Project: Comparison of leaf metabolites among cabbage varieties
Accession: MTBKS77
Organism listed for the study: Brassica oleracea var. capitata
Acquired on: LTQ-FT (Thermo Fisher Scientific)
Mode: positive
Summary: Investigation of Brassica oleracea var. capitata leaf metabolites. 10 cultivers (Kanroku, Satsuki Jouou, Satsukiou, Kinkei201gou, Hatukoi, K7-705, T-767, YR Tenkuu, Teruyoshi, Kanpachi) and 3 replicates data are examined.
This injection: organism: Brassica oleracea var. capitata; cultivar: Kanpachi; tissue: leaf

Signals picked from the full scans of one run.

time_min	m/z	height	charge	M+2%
2.92	810.341	4.4e4	1	-
2.92	1360.763	3.7e4	2	-
2.92	1114.554	3.4e4	1	-
2.92	380.032	3.4e4	-	-
2.92	810.454	3.4e4	2	-
2.92	812.422	3.3e4	-	-
2.92	641.271	3.1e4	-	-
2.92	834.911	2.2e4	-	-
2.92	1362.769	1.9e4	-	-
2.92	269.948	1.8e4	-	-
2.92	626.280	1.8e4	-	-
2.92	313.992	1.6e4	-	-
2.92	610.307	1.6e4	-	-
2.92	579.271	1.5e4	-	-
2.92	1116.057	1.4e4	-	-
2.92	570.326	1.4e4	-	-
2.92	1080.889	1.2e4	-	-
2.92	1495.765	1.2e4	-	-
2.92	497.746	9.1e3	-	-
2.92	812.378	7.4e3	-	-
2.92	821.892	5.5e3	-	-
2.92	1233.553	5.5e3	-	-
2.95	1124.611	1.5e4	-	-
2.98	1124.723	1.3e4	-	-
3.02	1220.567	8.3e3	-	-
3.02	381.036	5.8e3	-	-
3.12	269.948	1.5e4	-	-
3.12	308.997	1.4e4	-	-
3.12	818.880	7.0e3	-	-
3.12	1118.645	6.9e3	-	-
3.12	1124.538	6.8e3	-	-
3.12	236.177	6.6e3	-	-
3.12	1125.728	6.4e3	-	-
3.12	1419.698	6.3e3	-	-
3.12	223.525	6.2e3	-	-
3.12	810.036	4.7e3	-	-
3.15	844.459	5.3e3	-	-
3.25	1362.267	3.5e4	-	-
3.25	308.006	3.2e4	1	-
3.25	1101.633	2.9e4	1	-
3.25	834.410	2.4e4	-	-
3.25	811.902	2.3e4	-	-
3.25	307.989	2.2e4	-	-
3.25	309.986	1.8e4	-	-
3.25	313.992	1.8e4	-	-
3.25	818.899	1.4e4	-	-
3.25	1120.730	1.3e4	-	-
3.25	1101.771	1.3e4	-	-
3.25	608.275	1.2e4	-	-
3.25	1217.519	1.2e4	1	-
3.25	267.953	9.8e3	-	-
3.25	1336.876	9.6e3	-	-
3.25	265.949	9.1e3	-	-
3.25	1081.222	9.1e3	-	-
3.25	822.410	8.9e3	-	-
3.25	1279.559	8.7e3	1	-
3.25	308.009	8.1e3	-	-
3.25	640.287	7.0e3	-	-
3.25	818.435	6.6e3	-	-
3.25	378.028	6.4e3	-	-
3.25	811.942	6.2e3	-	-
3.25	608.266	6.0e3	-	-
3.25	1123.053	5.1e3	-	-
3.25	1119.660	4.8e3	-	-
3.25	1217.607	4.2e3	-	-
3.25	610.330	4.1e3	-	-
3.25	1103.612	3.7e3	-	-
3.27	269.948	2.2e4	-	-
3.27	811.877	2.1e4	-	-
3.27	609.338	3.9e3	-	-
3.27	1361.661	3.6e3	-	-
3.27	1265.540	3.3e3	-	-
3.27	377.034	2.9e3	-	-
3.32	1125.762	3.5e3	-	-
3.35	844.460	3.3e3	-	-
3.44	1123.794	2.4e3	-	-
3.48	236.184	4.7e4	-	-
3.48	834.409	2.5e4	-	-
3.48	1114.555	2.3e4	-	-
3.48	811.878	1.8e4	-	-
3.48	1104.708	1.7e4	-	-
3.48	267.949	1.7e4	-	-
3.48	570.326	1.5e4	2	-
3.48	269.948	1.5e4	-	-
3.48	579.271	1.3e4	-	-
3.48	818.398	1.3e4	2	-
3.48	376.029	1.3e4	-	-
3.48	811.457	9.3e3	-	-
3.48	265.948	8.8e3	-	-
3.48	267.946	8.2e3	-	-
3.48	818.369	8.1e3	2	-
3.48	810.476	8.1e3	-	-
3.48	1217.466	7.9e3	-	-
3.48	818.937	4.3e3	-	-
3.48	1114.983	4.3e3	-	-
3.48	312.991	4.2e3	-	-
3.48	265.959	3.6e3	-	-
3.51	307.989	1.3e4	-	-
3.51	309.986	1.0e4	-	-
3.51	266.957	6.4e3	-	-
3.51	1217.605	4.5e3	-	-
3.59	1361.765	4.7e4	-	-
3.59	1362.268	2.6e4	-	-
3.59	1080.890	1.4e4	-	-
3.59	1120.730	1.1e4	-	-
3.59	843.456	9.7e3	-	-
3.59	223.533	8.3e3	-	-
3.59	1102.773	7.4e3	-	-
3.59	1125.728	5.2e3	-	-
3.59	1126.548	5.1e3	-	-
3.61	1101.618	2.2e4	-	-
3.61	378.029	1.3e4	-	-
3.61	821.389	6.5e3	-	-
3.61	267.945	6.4e3	-	-
3.64	1127.693	3.5e3	-	-
3.67	540.946	4.6e4	-	-
3.67	810.437	4.4e4	2	-
3.67	812.421	2.9e4	-	-
3.67	1102.621	2.4e4	-	-
3.67	641.271	2.2e4	-	-
3.67	834.911	2.2e4	-	-
3.67	612.290	2.1e4	-	-
3.67	313.992	1.8e4	-	-
3.67	818.432	1.6e4	-	-
3.67	309.986	1.3e4	-	-
3.67	310.995	1.2e4	-	-
3.67	1123.537	1.1e4	-	-
3.67	1125.615	8.2e3	-	-
3.71	609.238	4.6e4	-	-
3.71	810.340	3.7e4	1	-
3.71	307.989	1.6e4	-	-
3.71	311.999	1.6e4	-	-
3.71	269.948	1.5e4	-	-
3.71	1362.770	1.4e4	-	-
3.71	608.275	1.1e4	-	-
3.71	609.220	9.7e3	-	-
3.71	829.393	9.7e3	-	-
3.71	810.300	6.7e3	-	-
3.71	829.892	4.7e3	-	-
3.71	1114.977	1.8e3	-	-
3.76	376.032	6.9e3	-	-
3.82	1361.764	4.4e4	-	-
3.82	1362.265	2.1e4	-	-
3.82	810.957	1.9e4	-	-
3.82	834.409	1.6e4	2	-
3.82	818.396	1.5e4	2	-
3.82	377.041	1.3e4	-	-
3.82	611.264	1.2e4	-	-
3.82	265.952	1.1e4	-	-
3.82	819.372	5.5e3	-	-
4.00	265.954	1.6e4	-	-
4.05	312.998	1.6e4	-	-
4.05	1217.519	6.9e3	-	-
4.05	309.986	5.8e3	-	-
4.05	570.828	5.3e3	-	-
4.05	1217.474	5.1e3	-	-
4.05	819.401	4.2e3	-	-
4.05	1115.523	3.7e3	-	-
4.05	1102.783	3.6e3	-	-
4.05	378.016	3.5e3	-	-
4.05	1119.772	3.0e3	-	-
4.05	380.037	2.2e3	-	-
4.08	309.004	4.3e4	1	42
4.08	312.001	4.8e3	-	-
4.08	311.983	2.7e3	-	-
4.08	235.189	2.5e3	-	-
4.11	613.276	2.8e3	-	-
4.11	818.330	2.0e3	-	-
4.13	810.437	4.9e4	2	-
4.13	265.954	4.6e4	-	-
4.13	609.238	3.9e4	-	-
4.13	540.612	3.8e4	3	-
4.13	810.339	3.3e4	2	-
4.13	1360.763	3.0e4	2	-
4.13	380.032	2.2e4	1	-
4.13	1362.269	2.2e4	-	-
4.13	810.455	2.2e4	2	-
4.13	312.998	2.1e4	-	-
4.13	1101.633	1.8e4	1	-
4.13	307.989	1.4e4	-	-
4.13	1362.770	1.3e4	-	-
4.13	269.948	1.3e4	-	-
4.13	626.280	1.2e4	-	-
4.13	609.220	8.1e3	-	-
4.13	810.476	7.7e3	2	-
4.13	1218.522	6.7e3	-	-
4.13	835.413	6.2e3	-	-
4.13	1361.215	5.6e3	2	-
4.13	1116.558	4.4e3	-	-
4.13	1124.537	3.9e3	-	-
4.13	1218.610	3.2e3	-	-
4.13	1102.560	3.2e3	-	-
4.13	1122.547	3.2e3	-	-
4.13	378.028	2.7e3	-	-
4.13	1114.971	2.4e3	-	-
4.20	1103.743	2.4e3	-	-
4.26	236.184	4.0e4	-	-
4.26	818.396	9.2e3	-	-
4.26	307.989	8.5e3	-	-
4.26	1495.770	7.2e3	-	-
